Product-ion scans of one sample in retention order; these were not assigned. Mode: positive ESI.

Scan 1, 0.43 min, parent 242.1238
> 94.114,1%
> 95.017,1%
> 97.014,1%
> 98.879,1%
> 107.988,1%
> 109.057,1%
> 145.967,2%
> 207.140,1%
> 224.165,1%
> 242.122,100%

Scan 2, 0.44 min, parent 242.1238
> 196.182,11%
> 214.249,6%
> 224.170,100%
> 225.183,52%

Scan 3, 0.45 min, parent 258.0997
> 149.083,2%
> 258.100,100%

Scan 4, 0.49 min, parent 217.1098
> 59.083,5%
> 111.129,23%
> 129.136,15%
> 143.158,19%
> 155.107,100%
> 158.061,33%
> 189.156,5%
> 199.088,96%

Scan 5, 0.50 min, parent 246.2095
> 58.051,2%
> 109.041,16%
> 187.126,18%
> 228.231,100%
> 229.203,12%

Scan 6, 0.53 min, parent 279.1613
> 97.065,16%
> 99.108,2%
> 121.029,3%
> 140.915,4%
> 149.041,40%
> 167.204,6%
> 177.083,5%
> 178.974,2%
> 205.053,100%
> 221.267,12%
> 235.171,6%
> 243.179,16%
> 251.044,3%
> 261.241,35%

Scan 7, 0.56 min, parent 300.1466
> 80.978,20%
> 93.102,21%
> 111.129,13%
> 117.091,31%
> 123.088,19%
> 128.969,13%
> 195.096,5%
> 229.261,12%
> 242.163,19%
> 282.233,94%
> 283.335,100%

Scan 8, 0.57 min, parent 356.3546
> 106.101,15%
> 210.024,31%
> 240.203,14%
> 255.070,20%
> 271.003,53%
> 280.183,24%
> 298.209,71%
> 310.333,49%
> 313.257,88%
> 320.386,44%
> 323.322,13%
> 333.352,100%
> 347.221,74%

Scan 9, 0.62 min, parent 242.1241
> 142.124,59%
> 149.161,18%
> 157.973,5%
> 172.116,29%
> 181.068,18%
> 182.200,12%
> 199.996,26%
> 207.174,10%
> 224.089,83%
> 225.148,100%

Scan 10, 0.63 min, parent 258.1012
> 146.130,2%
> 149.053,3%
> 165.990,2%
> 180.931,2%
> 240.213,2%
> 258.097,100%

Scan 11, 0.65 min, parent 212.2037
> 86.116,100%
> 126.166,14%
> 136.149,63%
> 141.133,4%
> 153.175,18%
> 164.125,18%
> 165.872,29%
> 176.141,7%
> 178.214,42%
> 179.178,85%
> 180.028,3%
> 195.199,55%

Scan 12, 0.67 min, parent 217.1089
> 82.993,18%
> 111.127,6%
> 129.073,4%
> 141.149,9%
> 155.120,82%
> 173.110,100%
> 189.169,6%
> 200.105,9%

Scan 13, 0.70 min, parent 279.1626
> 134.942,33%
> 173.809,42%
> 188.879,34%
> 197.113,33%
> 220.972,100%
> 224.957,38%
> 227.044,34%
> 256.773,34%
> 265.003,39%

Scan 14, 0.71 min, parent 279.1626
> 95.091,15%
> 111.019,5%
> 135.169,4%
> 148.949,26%
> 160.999,6%
> 205.058,100%
> 207.115,7%
> 217.176,9%
> 219.142,12%
> 221.087,32%
> 243.236,7%
> 251.033,19%
> 260.109,14%
> 261.325,49%

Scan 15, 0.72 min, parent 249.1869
> 91.063,2%
> 118.098,12%
> 133.129,9%
> 135.137,2%
> 160.187,25%
> 161.194,78%
> 176.161,100%
> 183.100,3%
> 187.230,2%
> 207.191,5%
> 221.213,5%

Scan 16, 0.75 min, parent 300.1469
> 95.088,6%
> 99.124,8%
> 106.119,15%
> 117.117,6%
> 126.170,9%
> 165.084,8%
> 212.270,6%
> 219.185,10%
> 225.184,8%
> 229.193,11%
> 238.052,9%
> 243.305,13%
> 282.317,83%
> 283.347,100%

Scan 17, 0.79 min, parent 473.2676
> 123.050,8%
> 184.078,15%
> 223.163,14%
> 300.809,10%
> 311.282,23%
> 339.107,33%
> 341.213,56%
> 379.336,23%
> 390.965,27%
> 413.372,12%
> 415.366,100%
> 439.475,31%
> 455.055,56%
> 456.354,89%

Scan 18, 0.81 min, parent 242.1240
> 80.980,10%
> 83.046,5%
> 87.964,10%
> 124.009,14%
> 207.113,14%
> 224.153,52%
> 225.258,100%

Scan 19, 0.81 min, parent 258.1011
> 99.995,2%
> 110.144,2%
> 111.078,2%
> 152.988,2%
> 258.098,100%

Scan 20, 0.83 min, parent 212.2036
> 123.130,30%
> 141.066,26%
> 153.088,82%
> 166.083,100%
> 167.986,25%

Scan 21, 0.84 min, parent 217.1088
> 85.077,2%
> 129.078,5%
> 155.131,44%
> 157.148,12%
> 158.058,18%
> 160.950,9%
> 173.070,100%
> 183.094,4%
> 199.226,89%

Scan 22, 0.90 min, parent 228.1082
> 101.958,3%
> 103.933,3%
> 112.131,3%
> 119.996,3%
> 189.873,3%
> 228.107,100%

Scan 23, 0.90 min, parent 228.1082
> 69.091,12%
> 101.988,6%
> 147.013,10%
> 167.924,22%
> 186.155,49%
> 193.090,65%
> 196.149,16%
> 210.242,15%
> 211.159,100%

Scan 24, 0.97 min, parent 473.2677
> 177.173,35%
> 213.032,44%
> 241.104,69%
> 254.915,8%
> 271.067,40%
> 387.017,36%
> 388.099,100%
> 391.343,7%
> 396.280,9%
> 413.341,92%
> 419.373,23%
> 445.307,50%
> 455.139,63%
> 456.152,97%

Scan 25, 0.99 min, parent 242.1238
> 142.113,37%
> 151.133,11%
> 182.020,19%
> 198.064,14%
> 201.025,34%
> 206.105,48%
> 207.184,61%
> 214.099,8%
> 224.262,100%

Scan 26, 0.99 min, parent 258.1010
> 154.091,2%
> 173.046,2%
> 188.054,2%
> 225.973,2%
> 258.098,100%

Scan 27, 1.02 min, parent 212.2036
> 69.091,7%
> 127.156,31%
> 136.117,100%
> 138.103,15%
> 140.133,92%
> 150.177,43%
> 152.158,26%
> 170.171,19%
> 180.230,75%
> 194.116,89%
> 195.242,68%

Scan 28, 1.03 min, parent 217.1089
> 83.000,9%
> 111.072,13%
> 154.963,59%
> 158.070,22%
> 158.912,4%
> 173.084,85%
> 199.205,100%

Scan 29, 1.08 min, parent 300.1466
> 89.969,6%
> 95.015,5%
> 106.111,5%
> 129.929,6%
> 131.055,16%
> 169.173,12%
> 180.155,8%
> 214.932,2%
> 225.230,14%
> 269.161,14%
> 270.018,7%
> 281.300,22%
> 282.212,40%
> 283.325,100%

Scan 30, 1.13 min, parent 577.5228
> 123.050,23%
> 133.050,18%
> 137.150,21%
> 163.121,14%
> 239.211,65%
> 247.201,43%
> 265.198,100%
> 435.364,14%
> 494.835,23%
> 503.374,19%
> 519.076,43%
> 559.431,39%
> 560.400,16%
> 569.159,35%

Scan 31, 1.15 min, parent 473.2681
> 215.094,28%
> 233.203,17%
> 241.128,23%
> 255.207,25%
> 312.283,19%
> 337.325,14%
> 391.044,47%
> 391.847,21%
> 414.130,14%
> 431.487,21%
> 444.993,23%
> 455.380,100%
> 456.454,15%
> 464.262,44%

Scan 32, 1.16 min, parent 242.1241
> 121.145,2%
> 140.137,1%
> 152.890,2%
> 158.829,2%
> 166.197,2%
> 174.121,2%
> 184.786,2%
> 213.044,2%
> 242.122,100%

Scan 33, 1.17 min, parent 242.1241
> 59.004,12%
> 81.035,4%
> 128.149,11%
> 142.175,8%
> 170.881,29%
> 195.162,4%
> 224.187,100%

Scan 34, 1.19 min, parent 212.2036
> 124.034,23%
> 150.086,100%
> 152.177,49%
> 153.191,69%
> 178.213,46%
> 180.164,96%
> 194.177,88%

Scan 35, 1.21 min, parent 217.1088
> 111.105,4%
> 125.021,14%
> 129.091,21%
> 142.963,19%
> 153.164,3%
> 155.082,100%
> 157.975,31%
> 173.197,85%
> 199.140,66%

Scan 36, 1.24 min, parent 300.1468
> 151.118,9%
> 208.014,3%
> 218.167,5%
> 227.273,5%
> 242.204,8%
> 243.285,20%
> 255.318,2%
> 265.305,17%
> 281.255,5%
> 282.309,73%
> 283.263,100%

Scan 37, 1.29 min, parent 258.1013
> 124.990,2%
> 140.998,2%
> 166.837,2%
> 232.033,2%
> 234.898,2%
> 253.043,2%
> 258.098,100%

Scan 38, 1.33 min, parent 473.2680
> 195.039,40%
> 209.143,48%
> 214.079,29%
> 253.156,19%
> 282.026,22%
> 325.139,32%
> 329.208,47%
> 357.043,40%
> 361.034,21%
> 390.869,100%
> 405.131,24%
> 413.264,20%
> 415.318,29%
> 435.368,23%

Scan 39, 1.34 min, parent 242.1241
> 105.884,1%
> 122.904,1%
> 157.830,2%
> 168.027,1%
> 207.139,2%
> 229.248,1%
> 242.122,100%

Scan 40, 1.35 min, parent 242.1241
> 60.022,10%
> 86.001,17%
> 142.119,4%
> 143.170,19%
> 184.128,9%
> 196.187,15%
> 207.114,8%
> 209.262,4%
> 224.253,100%
> 225.209,96%

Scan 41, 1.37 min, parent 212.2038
> 72.042,79%
> 99.084,14%
> 109.078,38%
> 138.154,18%
> 150.068,13%
> 152.137,100%
> 169.150,36%
> 171.189,6%
> 179.032,86%
> 180.136,19%
> 184.089,6%
> 195.187,70%

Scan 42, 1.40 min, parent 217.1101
> 71.095,8%
> 100.960,9%
> 105.109,10%
> 111.090,4%
> 119.031,5%
> 155.037,90%
> 157.080,11%
> 158.099,20%
> 173.116,100%
> 175.911,5%
> 199.141,71%

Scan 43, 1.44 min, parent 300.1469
> 99.089,12%
> 100.063,7%
> 123.146,7%
> 141.914,15%
> 167.975,13%
> 199.105,6%
> 215.064,8%
> 223.121,16%
> 242.198,5%
> 269.258,22%
> 276.729,21%
> 282.331,100%
> 284.010,9%

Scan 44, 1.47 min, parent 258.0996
> 98.921,2%
> 131.985,2%
> 155.835,2%
> 211.961,2%
> 233.838,2%
> 242.256,2%
> 258.097,100%

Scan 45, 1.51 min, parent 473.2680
> 251.125,9%
> 259.228,15%
> 285.177,12%
> 357.348,40%
> 375.253,29%
> 389.932,15%
> 391.177,67%
> 397.440,16%
> 399.318,8%
> 410.264,9%
> 415.035,100%
> 416.025,39%
> 448.976,14%
> 455.345,23%

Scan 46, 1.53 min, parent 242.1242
> 129.131,3%
> 182.037,4%
> 200.086,4%
> 206.150,3%
> 207.018,8%
> 214.248,6%
> 224.170,64%
> 225.217,100%
> 225.879,16%

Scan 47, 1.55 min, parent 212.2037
> 86.116,70%
> 108.079,9%
> 109.944,4%
> 112.024,28%
> 113.079,22%
> 124.110,10%
> 125.109,15%
> 136.095,55%
> 145.850,3%
> 152.133,96%
> 155.054,18%
> 177.183,10%
> 179.189,100%
> 195.102,4%

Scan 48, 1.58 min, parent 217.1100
> 89.072,3%
> 109.033,3%
> 111.146,18%
> 129.025,3%
> 155.078,64%
> 156.977,6%
> 157.952,6%
> 173.053,100%
> 175.177,13%
> 199.150,77%

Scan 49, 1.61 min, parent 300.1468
> 130.982,8%
> 146.148,22%
> 196.904,18%
> 201.258,30%
> 218.166,9%
> 241.214,50%
> 242.056,20%
> 254.246,18%
> 264.267,14%
> 265.277,16%
> 268.250,9%
> 269.276,12%
> 282.318,95%
> 283.317,100%

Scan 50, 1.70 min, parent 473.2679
> 267.256,46%
> 311.272,48%
> 341.322,100%
> 357.190,47%
> 390.889,78%
> 397.329,38%
> 415.180,49%
> 417.319,69%
> 427.074,35%
> 428.927,38%
> 438.327,50%
> 455.664,94%
> 456.496,54%
> 458.437,62%

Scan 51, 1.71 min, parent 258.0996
> 103.965,2%
> 179.819,2%
> 218.884,2%
> 258.098,100%

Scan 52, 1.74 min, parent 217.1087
> 85.087,7%
> 111.094,23%
> 129.095,3%
> 155.085,75%
> 158.153,35%
> 160.959,4%
> 173.173,100%
> 199.117,94%

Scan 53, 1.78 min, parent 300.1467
> 99.135,17%
> 111.079,9%
> 215.085,25%
> 226.200,3%
> 240.894,17%
> 258.949,23%
> 281.244,9%
> 283.280,100%

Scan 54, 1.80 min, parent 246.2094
> 138.172,17%
> 156.256,14%
> 172.190,5%
> 176.345,32%
> 228.203,100%

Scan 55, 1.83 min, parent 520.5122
> 256.267,3%
> 264.315,30%
> 280.273,5%
> 283.211,1%
> 414.220,1%
> 424.887,1%
> 438.943,1%
> 460.026,2%
> 460.927,1%
> 477.011,2%
> 490.467,3%
> 502.463,100%
> 503.366,28%

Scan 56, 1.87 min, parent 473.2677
> 256.269,94%
> 284.305,31%
> 342.163,58%
> 347.228,43%
> 355.085,47%
> 357.293,74%
> 358.723,38%
> 385.140,43%
> 405.033,30%
> 413.195,100%
> 415.253,45%
> 416.185,56%
> 455.354,30%
> 461.784,91%

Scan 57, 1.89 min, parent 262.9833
> 105.101,74%
> 133.168,23%
> 134.066,15%
> 147.183,10%
> 155.200,16%
> 178.104,30%
> 180.043,9%
> 189.194,24%
> 195.195,11%
> 204.139,48%
> 219.085,10%
> 221.096,28%
> 245.292,100%
> 246.049,31%

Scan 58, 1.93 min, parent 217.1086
> 128.838,11%
> 142.996,5%
> 147.110,5%
> 155.067,84%
> 158.048,13%
> 159.039,4%
> 174.198,4%
> 199.084,100%

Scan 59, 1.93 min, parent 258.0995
> 95.024,2%
> 140.155,2%
> 141.030,1%
> 173.826,2%
> 258.098,100%

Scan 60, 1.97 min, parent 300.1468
> 241.043,6%
> 268.247,25%
> 272.823,6%
> 282.230,100%
> 283.236,75%

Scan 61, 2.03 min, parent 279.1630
> 87.051,4%
> 122.836,17%
> 149.080,8%
> 165.161,6%
> 196.860,7%
> 203.180,6%
> 205.049,100%
> 219.275,20%
> 221.031,11%
> 223.253,27%
> 233.196,6%
> 237.104,5%
> 243.133,8%
> 261.143,36%

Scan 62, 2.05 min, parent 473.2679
> 123.008,36%
> 275.222,22%
> 277.275,32%
> 329.721,38%
> 332.880,30%
> 341.307,41%
> 345.007,25%
> 357.253,25%
> 390.975,70%
> 405.021,28%
> 430.353,25%
> 437.102,53%
> 455.337,100%
> 456.436,100%

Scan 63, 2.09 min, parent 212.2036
> 126.125,8%
> 136.129,99%
> 138.052,26%
> 140.174,100%
> 152.071,59%
> 153.174,40%
> 168.214,12%
> 176.888,13%
> 178.163,23%
> 180.221,7%
> 193.961,44%

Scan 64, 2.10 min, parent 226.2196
> 86.099,82%
> 108.009,42%
> 113.045,17%
> 123.094,22%
> 133.118,13%
> 150.182,100%
> 152.167,19%
> 155.143,69%
> 167.120,57%
> 170.111,27%
> 184.168,14%
> 185.091,35%
> 194.176,17%
> 209.136,57%

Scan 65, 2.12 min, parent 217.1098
> 128.126,2%
> 129.072,13%
> 133.179,8%
> 155.043,100%
> 158.083,5%
> 173.172,58%
> 199.248,69%
> 200.110,4%

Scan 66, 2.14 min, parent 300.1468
> 111.148,5%
> 170.086,10%
> 177.217,4%
> 185.228,16%
> 187.156,4%
> 214.179,6%
> 217.981,4%
> 230.147,6%
> 243.272,6%
> 258.200,6%
> 268.284,69%
> 279.281,18%
> 282.180,41%
> 283.243,100%

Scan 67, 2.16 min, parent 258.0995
> 104.879,2%
> 167.176,2%
> 178.084,4%
> 206.882,3%
> 222.147,3%
> 237.142,2%
> 240.197,2%
> 258.097,100%

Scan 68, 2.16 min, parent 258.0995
> 198.033,27%
> 199.179,20%
> 240.289,100%
> 241.270,23%

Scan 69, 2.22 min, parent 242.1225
> 90.094,1%
> 95.919,1%
> 99.071,1%
> 114.092,1%
> 115.919,1%
> 157.009,1%
> 176.999,1%
> 187.782,1%
> 207.138,4%
> 225.017,1%
> 225.152,1%
> 242.122,100%

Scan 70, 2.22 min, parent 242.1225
> 103.117,5%
> 151.121,5%
> 163.114,5%
> 166.062,5%
> 205.219,8%
> 207.210,47%
> 214.222,20%
> 224.188,57%
> 225.228,100%

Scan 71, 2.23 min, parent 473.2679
> 305.179,10%
> 323.014,16%
> 357.309,12%
> 371.194,13%
> 397.295,9%
> 412.212,13%
> 414.162,10%
> 415.142,55%
> 437.269,10%
> 438.286,15%
> 443.239,15%
> 450.950,20%
> 455.009,13%
> 456.159,100%

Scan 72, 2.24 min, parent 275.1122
> 92.952,1%
> 98.874,1%
> 102.046,1%
> 120.937,1%
> 123.951,1%
> 176.138,1%
> 184.809,1%
> 193.771,1%
> 195.215,1%
> 197.120,1%
> 201.024,1%
> 211.116,1%
> 214.145,45%
> 275.112,100%

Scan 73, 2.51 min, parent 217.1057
> 111.142,14%
> 119.154,4%
> 121.148,12%
> 128.127,15%
> 129.094,25%
> 155.151,58%
> 156.170,42%
> 157.950,3%
> 172.184,18%
> 173.152,59%
> 176.038,19%
> 185.084,5%
> 198.110,12%
> 199.224,100%

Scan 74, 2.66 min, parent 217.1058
> 123.090,2%
> 132.083,4%
> 133.047,5%
> 155.063,84%
> 158.167,2%
> 161.093,2%
> 181.070,4%
> 185.214,20%
> 199.194,100%

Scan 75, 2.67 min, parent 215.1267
> 99.079,11%
> 100.997,44%
> 102.131,27%
> 116.102,33%
> 117.110,43%
> 128.019,60%
> 140.908,25%
> 147.085,31%
> 159.100,41%
> 170.173,100%
> 184.112,38%
> 185.218,32%
> 198.241,49%

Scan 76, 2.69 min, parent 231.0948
> 170.189,3%
> 174.029,4%
> 185.228,15%
> 187.185,16%
> 188.123,13%
> 199.171,52%
> 213.219,100%
> 214.248,23%

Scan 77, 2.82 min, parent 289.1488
> 121.030,31%
> 125.145,12%
> 189.030,12%
> 195.165,14%
> 201.087,16%
> 221.055,18%
> 228.243,25%
> 229.090,10%
> 231.153,100%
> 243.090,16%
> 244.184,10%
> 247.204,14%
> 257.268,28%
> 271.142,28%

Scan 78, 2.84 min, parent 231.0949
> 117.026,13%
> 157.094,25%
> 161.009,10%
> 162.122,26%
> 169.190,8%
> 170.139,100%
> 186.086,21%
> 200.202,18%
> 213.217,27%

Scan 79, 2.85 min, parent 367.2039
> 117.103,15%
> 175.105,28%
> 233.251,13%
> 235.147,5%
> 249.030,17%
> 260.914,7%
> 284.936,9%
> 306.358,100%
> 309.245,6%
> 310.117,9%
> 335.216,9%
> 339.368,5%
> 349.301,51%
> 350.362,24%

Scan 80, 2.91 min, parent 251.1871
> 57.053,9%
> 58.939,47%
> 115.851,3%
> 117.128,100%
> 121.148,3%
> 123.154,4%
> 129.009,16%
> 135.154,26%
> 169.063,4%
> 175.139,51%
> 193.132,5%
> 194.816,18%
> 210.068,14%
> 233.267,25%

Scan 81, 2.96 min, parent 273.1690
> 99.043,6%
> 157.079,8%
> 169.127,11%
> 191.172,6%
> 195.136,6%
> 199.186,10%
> 213.140,5%
> 216.236,11%
> 227.262,12%
> 228.133,3%
> 241.127,3%
> 245.241,16%
> 255.154,100%
> 256.190,8%

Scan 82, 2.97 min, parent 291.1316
> 141.005,18%
> 153.856,5%
> 246.225,9%
> 247.090,31%
> 273.186,100%

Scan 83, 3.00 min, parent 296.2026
> 126.137,5%
> 128.981,2%
> 142.087,9%
> 167.145,9%
> 183.084,14%
> 214.238,10%
> 215.128,20%
> 223.240,5%
> 249.178,5%
> 253.251,12%
> 264.304,10%
> 265.218,3%
> 278.292,100%
> 279.220,23%

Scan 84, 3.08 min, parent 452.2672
> 135.042,13%
> 209.246,16%
> 288.177,4%
> 331.187,4%
> 341.209,7%
> 343.221,6%
> 363.181,5%
> 382.254,9%
> 389.407,6%
> 392.025,11%
> 395.269,6%
> 421.156,4%
> 434.439,27%
> 435.301,100%

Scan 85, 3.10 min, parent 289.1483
> 125.029,1%
> 132.911,1%
> 177.082,1%
> 195.086,18%
> 209.096,1%
> 215.251,1%
> 225.267,2%
> 231.078,100%
> 257.256,10%
> 258.173,2%
> 271.272,14%
> 272.238,2%

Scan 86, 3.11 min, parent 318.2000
> 220.134,2%
> 231.076,100%
> 256.272,80%
> 257.240,98%
> 258.120,1%
> 260.181,1%
> 300.261,10%
> 301.126,1%

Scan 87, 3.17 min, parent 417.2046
> 130.033,21%
> 216.159,38%
> 313.239,39%
> 316.276,28%
> 335.335,39%
> 341.257,23%
> 356.307,29%
> 357.296,29%
> 359.313,88%
> 367.419,23%
> 373.265,27%
> 382.223,100%
> 398.485,45%
> 399.279,57%

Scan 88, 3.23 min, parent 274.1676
> 59.957,7%
> 69.096,6%
> 116.144,9%
> 148.963,9%
> 163.104,6%
> 172.169,100%
> 174.154,7%
> 196.184,10%
> 198.021,4%
> 212.264,3%
> 215.247,9%
> 216.131,7%
> 239.271,6%
> 257.288,53%

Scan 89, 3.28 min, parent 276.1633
> 117.146,7%
> 171.205,95%
> 172.217,60%
> 173.092,31%
> 205.152,17%
> 208.133,39%
> 212.817,21%
> 217.270,5%
> 218.154,100%
> 219.155,33%
> 231.243,29%
> 232.159,26%
> 244.108,9%
> 258.271,52%

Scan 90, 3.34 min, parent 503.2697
> 229.909,4%
> 264.324,16%
> 265.244,8%
> 280.308,6%
> 325.195,4%
> 341.244,4%
> 386.398,3%
> 409.218,4%
> 415.188,5%
> 420.831,5%
> 445.324,7%
> 457.386,4%
> 485.385,22%
> 486.432,100%

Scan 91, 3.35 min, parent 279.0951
> 143.100,8%
> 149.121,26%
> 156.957,6%
> 163.193,16%
> 173.088,49%
> 175.167,6%
> 177.172,22%
> 195.224,100%
> 203.230,96%
> 205.160,47%
> 206.257,6%
> 217.154,19%
> 221.195,7%
> 261.062,87%

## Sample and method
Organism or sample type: Homo sapiens
Mass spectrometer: LTQ Orbitrap Velos
Study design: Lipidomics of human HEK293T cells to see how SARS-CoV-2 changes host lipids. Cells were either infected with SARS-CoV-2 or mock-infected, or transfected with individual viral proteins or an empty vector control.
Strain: HEK293T
Time: 48 h
Material: cells
Treatment: viral protein NSP7 plasmid
Title: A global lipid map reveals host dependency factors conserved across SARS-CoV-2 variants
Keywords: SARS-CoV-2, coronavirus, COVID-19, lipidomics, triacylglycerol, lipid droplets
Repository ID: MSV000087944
